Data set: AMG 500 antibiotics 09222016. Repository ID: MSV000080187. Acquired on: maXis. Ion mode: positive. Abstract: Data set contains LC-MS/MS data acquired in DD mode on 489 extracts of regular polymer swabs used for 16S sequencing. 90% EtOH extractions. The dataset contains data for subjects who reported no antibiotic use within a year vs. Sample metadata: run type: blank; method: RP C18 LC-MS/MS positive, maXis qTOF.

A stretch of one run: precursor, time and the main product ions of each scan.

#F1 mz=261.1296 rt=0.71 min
261.1287	100
234.9510	6
231.8906	6
199.1668	11
198.9300	6
197.9134	5
146.0008	8
141.0940	6
113.0579	6
83.0841	5

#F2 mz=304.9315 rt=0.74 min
303.1441	43
281.9151	32
263.9041	100
249.9234	9
237.8747	23
235.8844	9
213.8848	9
207.0495	9
193.8791	9
124.0356	9

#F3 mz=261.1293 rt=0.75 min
261.1286	100
259.1165	8
246.8860	8
218.9389	11
207.0893	10
189.0705	8
178.9177	10
169.9310	13
156.9707	12
146.9919	11

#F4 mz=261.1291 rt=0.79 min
261.1307	100
256.9652	7
252.9649	9
244.9651	6
234.9480	11
233.0792	8
216.9452	13
182.9677	9
157.1257	10
139.0770	8

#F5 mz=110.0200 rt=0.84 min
105.0185	41
99.9466	21
99.0036	24
96.0092	100
87.1190	31
87.0048	55
85.9994	29

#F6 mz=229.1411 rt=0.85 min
229.1396	100
203.8604	15
192.9781	17
186.9521	33
181.9512	73
163.9387	30
153.9562	25
128.9493	33
114.9717	15
113.9634	14

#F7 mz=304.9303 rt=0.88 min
303.1440	22
296.9113	11
281.9131	34
264.8996	23
263.9039	100
261.9073	18
229.0416	12
227.8823	19
199.1613	14
161.8902	14

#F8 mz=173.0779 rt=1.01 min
173.0790	100
155.9739	8
150.0119	9
145.9921	5
133.9814	5
126.0043	5
121.0291	4
104.0099	6
98.0553	4
84.9575	12

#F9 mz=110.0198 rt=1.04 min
105.0151	10
101.0198	11
97.0121	15
96.0091	100
95.0906	13
94.9232	4
87.0044	79

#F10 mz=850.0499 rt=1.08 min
850.0511	12
809.0094	14
808.0007	100
693.9882	6
675.9787	16
655.9762	9
563.9618	7
543.9729	5
523.9575	5
245.9421	9

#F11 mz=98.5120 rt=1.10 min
96.0086	100
90.9451	29
87.0030	73

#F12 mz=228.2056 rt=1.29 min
204.9673	48
186.9567	42
183.1470	11
182.9433	9
181.9503	100
163.9394	35
159.9631	10
142.9679	10
136.9559	24
114.9688	12

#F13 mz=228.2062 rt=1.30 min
209.9850	10
204.9626	59
203.9783	12
186.9526	14
185.9694	11
181.9500	100
163.9369	25
153.9533	16
121.9722	10
114.9698	26

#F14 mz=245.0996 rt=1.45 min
245.0974	100
227.9434	8
207.1169	7
206.8082	10
205.1327	51
198.1040	9
192.9981	9
186.9426	9
164.9050	8
140.0639	9

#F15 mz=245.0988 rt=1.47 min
245.0983	100
220.1221	17
205.1324	69
205.0466	12
183.1477	9
180.9644	4
176.9152	13
174.9826	12
147.0101	10
138.9674	6

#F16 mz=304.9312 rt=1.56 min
303.1444	41
294.8763	28
287.8909	21
281.9109	87
263.9005	100
253.8764	29
245.8937	41
225.1434	21
199.1650	33
135.8657	21

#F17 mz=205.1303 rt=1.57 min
205.1290	100
196.1309	8
194.9373	2
178.1212	27
165.0866	3
156.9944	3
156.9716	3
148.0912	4
117.9334	3
84.9589	3

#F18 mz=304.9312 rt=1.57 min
303.1651	11
303.1344	18
299.9397	10
281.9160	58
270.9109	10
264.8990	13
263.9050	100
261.9096	17
258.0340	10
205.1289	12

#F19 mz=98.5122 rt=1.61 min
96.0776	11
96.0091	100
95.9117	5
87.0055	36
86.0072	12

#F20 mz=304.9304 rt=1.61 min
303.1410	15
303.0429	12
286.9286	23
281.9162	21
279.1762	12
263.9049	100
237.8768	18
227.8814	12
205.9939	11
201.1636	11

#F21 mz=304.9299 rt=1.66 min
303.1890	17
282.9128	23
281.9167	42
281.8797	17
265.9138	17
264.9070	21
263.9017	100
261.9163	17
238.8754	24
190.9314	22

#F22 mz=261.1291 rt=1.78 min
261.1296	100
254.9562	12
252.9472	8
238.8941	10
237.9454	5
237.0555	10
236.9516	6
232.9109	7
103.9749	8
87.0424	7

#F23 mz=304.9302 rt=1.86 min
303.1384	28
303.1035	16
287.8999	17
286.9155	30
283.9051	19
281.9150	53
265.2163	17
264.9060	18
263.9038	100
159.0417	17

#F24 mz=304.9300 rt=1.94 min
303.1422	8
281.9128	25
265.9074	9
264.9145	9
263.9041	100
262.8993	8
237.1250	12
232.9740	10
140.9858	7
108.9590	8

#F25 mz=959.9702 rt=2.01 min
959.9595	54
957.9943	100
782.4758	12
742.7686	12
712.1371	11
643.1593	11
504.2558	11
464.9846	17
442.4851	12
355.9191	15

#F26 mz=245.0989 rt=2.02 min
245.0969	100
238.9113	12
238.8796	23
227.2268	19
216.9330	16
209.1531	18
207.1326	5
194.9438	15
192.9419	14
174.9886	16

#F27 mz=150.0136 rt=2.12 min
150.0129	100
133.0863	6
131.0687	10
126.9695	7
125.9642	9
122.0209	14
108.9845	10
101.0470	11

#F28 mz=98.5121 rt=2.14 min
96.0092	84
90.9488	13
87.0050	100

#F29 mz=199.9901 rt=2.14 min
199.9934	57
194.9931	19
176.9719	42
158.9599	77
153.9570	28
147.9601	17
146.9655	21
140.9602	22
128.9515	91
114.9709	100

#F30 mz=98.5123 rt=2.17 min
96.0093	100
88.0226	15
87.0048	83
86.0040	12

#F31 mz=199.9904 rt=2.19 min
194.9897	20
176.9684	100
176.0150	18
158.9594	35
158.0028	24
153.9540	31
135.9481	39
133.9708	17
128.9489	28
114.9735	32

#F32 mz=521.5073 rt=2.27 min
516.4921	17
508.0063	23
507.4978	90
498.4952	100
454.9259	16
453.9461	23
451.4924	54
442.9814	16
442.4906	21
247.9337	49

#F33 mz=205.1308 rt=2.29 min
205.1273	100
196.1343	12
186.9559	13
179.1220	7
178.1329	23
178.1181	18
163.0016	15
84.9625	15
80.9465	7

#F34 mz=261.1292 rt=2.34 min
261.1293	100
259.1037	10
255.1261	10
246.7488	7
232.8610	8
199.1694	12
186.9252	14
159.0351	9
135.0434	11
127.0044	11

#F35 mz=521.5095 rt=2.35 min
507.4955	100
498.5013	44
453.9504	19
452.2299	16
451.4893	37
445.4454	13
329.1877	13
250.9088	16
247.9296	17
245.9358	14

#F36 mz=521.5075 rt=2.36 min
510.0119	16
507.4958	100
498.9946	32
498.4885	50
451.4950	48
442.5057	19
411.9394	18
395.4751	34
250.9164	21
247.9331	26

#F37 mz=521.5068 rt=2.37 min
507.4980	100
498.4953	80
451.9974	15
451.4871	20
404.4963	14
395.4857	23
342.9248	15
321.9280	17
247.9311	18
246.9181	13

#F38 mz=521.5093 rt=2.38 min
507.9924	22
507.4935	100
498.9860	23
498.4974	60
453.9853	16
451.4879	56
442.4873	31
395.4857	38
385.4714	17
175.9875	17

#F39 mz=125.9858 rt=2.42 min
102.9716	23
84.9581	100

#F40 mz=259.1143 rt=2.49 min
259.1137	100
254.9536	5
252.9491	15
234.9447	8
234.9345	6
216.9596	5
213.0859	5
211.8022	5
151.0708	5
123.1186	9

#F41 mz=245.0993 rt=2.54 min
245.0988	100
241.9218	13
234.9344	12
213.0745	9
198.9353	10
184.1728	10
139.1221	8
136.9390	13
124.0893	10
120.0825	10

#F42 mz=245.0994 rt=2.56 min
245.0965	100
237.8751	6
205.0615	11
195.9097	7
191.9398	7
176.9932	6
160.0271	7

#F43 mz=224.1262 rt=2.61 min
224.1253	100
210.1069	8
197.1256	8
176.9832	9
175.9850	8
159.9733	24
149.0800	11
119.0486	9
97.9891	10
93.0692	16

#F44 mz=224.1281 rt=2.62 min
224.1254	100
209.9949	8
200.9679	8
194.9920	14
194.0770	10
159.9638	7
155.9564	9
152.1070	15
150.0927	9
133.0856	7

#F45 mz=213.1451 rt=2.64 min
213.1463	100
195.1239	23
193.0579	17
158.9915	23
156.8886	19
155.1057	18
154.9597	24
149.9367	18
147.9901	25
118.9743	23

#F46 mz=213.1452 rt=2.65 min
195.1232	100
189.0914	82
163.0065	93
143.9981	97
142.9829	59
139.0403	59
133.9780	61
133.0877	66
129.0389	85
115.9647	59

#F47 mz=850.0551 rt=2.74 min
850.0502	8
810.0060	5
809.0085	11
808.0020	100
675.9678	11
543.9675	6
248.9135	5
245.9355	10
243.9401	5

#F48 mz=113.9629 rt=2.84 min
113.9630	88
100.9418	6
97.0933	12
90.9475	100
88.9531	8

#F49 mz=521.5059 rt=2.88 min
519.0084	20
507.4990	100
498.4973	28
453.9585	15
451.9882	18
451.4944	20
442.4877	22
413.0241	14
247.9319	22
162.1087	14

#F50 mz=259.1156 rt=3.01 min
259.1132	100
253.9486	5
252.9544	12
234.9383	5
219.1026	3
216.9253	3
198.9169	3
198.1837	4
143.0859	3
111.0426	4

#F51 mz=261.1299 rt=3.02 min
261.1273	100
259.1026	12
254.9545	7
231.2630	6
213.9705	7
210.8749	6
206.9823	3
168.9242	4
161.1312	3
125.1325	6

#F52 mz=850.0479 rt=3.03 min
850.0494	21
809.0018	13
808.0040	100
695.9969	7
675.9846	14
299.9266	6
246.9217	14
245.9392	15
225.9266	6
128.9545	5

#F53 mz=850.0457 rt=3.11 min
850.0499	12
809.0023	20
808.0002	100
675.9709	7
655.9653	11
297.9320	7
246.9124	7
245.9366	16
244.9210	10
212.9194	6

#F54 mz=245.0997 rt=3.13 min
245.1008	100
229.9487	6
227.9341	7
149.0091	5
99.9837	7

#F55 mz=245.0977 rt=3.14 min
245.0965	100
227.2113	12
219.0627	17
205.1305	8
203.0760	16
184.9457	10
156.8870	10
124.0887	8

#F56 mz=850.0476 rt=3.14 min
850.0509	17
809.0040	16
808.0023	100
694.0010	5
675.9799	14
595.1048	4
248.9192	9
246.9202	11
245.9379	11
200.0448	4

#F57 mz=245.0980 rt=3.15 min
245.0977	100
238.9182	9
198.9857	11
152.9209	8
124.0856	7
86.0570	8

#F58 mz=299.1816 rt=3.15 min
299.1811	100
284.1079	15
283.1822	16
279.2265	14
258.1284	15
233.9017	18
228.9309	14
176.9429	16
175.0935	22
83.0505	21

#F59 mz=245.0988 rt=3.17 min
245.1001	100
226.2223	6
224.2454	5
224.0589	4
211.0120	6
208.8553	8
205.1281	20
124.0836	9
118.9654	8
81.0691	9

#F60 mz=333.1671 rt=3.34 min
331.2205	47
281.9547	43
279.1910	45
231.9397	56
227.1985	39
187.1322	41
183.1350	71
127.1143	100
85.1022	53
79.0518	37
